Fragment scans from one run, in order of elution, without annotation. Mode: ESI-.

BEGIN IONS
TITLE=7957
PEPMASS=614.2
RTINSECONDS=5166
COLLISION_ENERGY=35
172.7 15
241.1 9
283.9 3
443.3 16
458.3 22
484.9 37
485.6 12
486.5 38
525.8 59
535.2 21
567.5 52
568.3 9
570.2 24
577.5 55
579.0 8
589.0 28
593.6 21
595.6 100
596.9 11
614.0 10
END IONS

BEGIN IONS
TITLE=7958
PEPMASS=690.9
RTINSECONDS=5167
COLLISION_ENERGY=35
313.4 18
318.1 16
332.0 4
402.5 12
425.2 9
483.3 10
485.6 12
495.6 8
513.4 9
581.2 53
582.1 70
582.9 12
622.8 7
626.1 7
644.1 95
644.9 55
646.1 12
649.8 7
654.0 11
662.9 9
672.5 100
673.1 25
673.7 28
682.4 60
690.9 27
END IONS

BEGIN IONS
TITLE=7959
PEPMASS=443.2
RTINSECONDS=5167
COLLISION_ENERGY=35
148.9 7
171.2 6
213.0 8
231.4 8
237.2 7
263.2 6
269.1 15
279.5 26
293.1 22
311.7 11
335.5 9
337.3 26
339.0 12
353.5 85
355.3 14
371.0 23
374.9 10
387.3 100
388.3 6
389.3 31
397.4 34
399.5 27
407.4 32
415.1 27
424.7 58
425.5 22
427.6 13
434.9 9
END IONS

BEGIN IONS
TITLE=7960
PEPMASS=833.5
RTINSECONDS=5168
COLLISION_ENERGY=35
241.0 12
255.3 24
279.3 16
297.3 19
346.2 9
391.4 24
407.4 10
413.6 11
415.3 20
461.0 5
503.0 7
553.6 20
571.3 59
652.7 4
696.0 8
697.6 10
739.0 6
751.6 5
765.1 55
774.0 3
783.6 8
786.9 13
787.7 74
790.6 23
794.5 10
815.9 100
825.1 19
825.9 9
END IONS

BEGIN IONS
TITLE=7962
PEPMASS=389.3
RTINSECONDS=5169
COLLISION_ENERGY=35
343.2 4
371.3 100
372.4 16
373.4 14
END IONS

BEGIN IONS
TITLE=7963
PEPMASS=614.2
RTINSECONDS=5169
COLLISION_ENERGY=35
241.2 51
342.8 11
354.4 23
365.3 18
373.1 20
377.5 19
382.2 15
411.3 15
413.3 27
431.8 12
499.5 23
539.5 13
542.5 40
545.3 10
547.3 10
552.2 47
567.2 83
568.4 100
578.2 43
587.0 8
595.3 38
596.6 57
605.9 5
END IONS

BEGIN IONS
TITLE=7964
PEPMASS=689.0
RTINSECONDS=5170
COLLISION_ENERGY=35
579.6 6
581.1 100
605.1 3
609.7 3
616.0 4
642.3 9
642.9 42
661.4 3
670.8 6
688.8 9
END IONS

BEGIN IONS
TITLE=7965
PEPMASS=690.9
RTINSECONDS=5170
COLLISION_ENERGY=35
400.9 13
423.1 5
473.8 4
490.5 9
498.6 15
529.1 4
553.2 11
558.7 13
581.0 25
600.8 24
602.1 12
604.1 43
628.4 52
637.6 9
644.2 43
644.9 46
646.6 43
647.4 18
650.6 4
655.2 25
668.0 12
673.0 100
682.5 6
690.6 63
END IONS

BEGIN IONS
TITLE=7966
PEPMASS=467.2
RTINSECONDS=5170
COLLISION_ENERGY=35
403.2 12
412.0 3
421.2 14
423.1 5
449.3 100
450.4 19
END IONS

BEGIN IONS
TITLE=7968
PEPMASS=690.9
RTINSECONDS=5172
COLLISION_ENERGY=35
300.0 55
514.3 12
581.4 22
591.4 5
597.2 6
606.7 7
610.4 37
633.5 14
644.8 92
646.3 16
647.5 10
649.5 18
654.5 23
668.1 10
672.6 100
682.8 13
686.4 12
690.6 55
END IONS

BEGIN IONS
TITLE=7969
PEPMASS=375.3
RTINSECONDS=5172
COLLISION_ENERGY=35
172.8 4
186.9 3
225.2 5
279.1 5
317.8 4
328.9 5
331.1 14
333.1 3
339.0 11
343.3 20
355.1 16
357.3 100
359.2 8
END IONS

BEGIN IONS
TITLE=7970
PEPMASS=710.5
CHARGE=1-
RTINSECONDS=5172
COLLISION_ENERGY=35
279.3 100
280.2 42
387.3 8
447.2 11
448.5 7
455.1 6
481.4 4
527.1 4
663.9 4
665.3 7
678.9 7
686.8 6
691.8 4
692.6 4
710.2 7
710.8 7
END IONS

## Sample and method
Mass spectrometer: LTQ-FT (Thermo Fisher Scientific)
Run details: blank or medium control
Title: LC-MS analysis of parsley
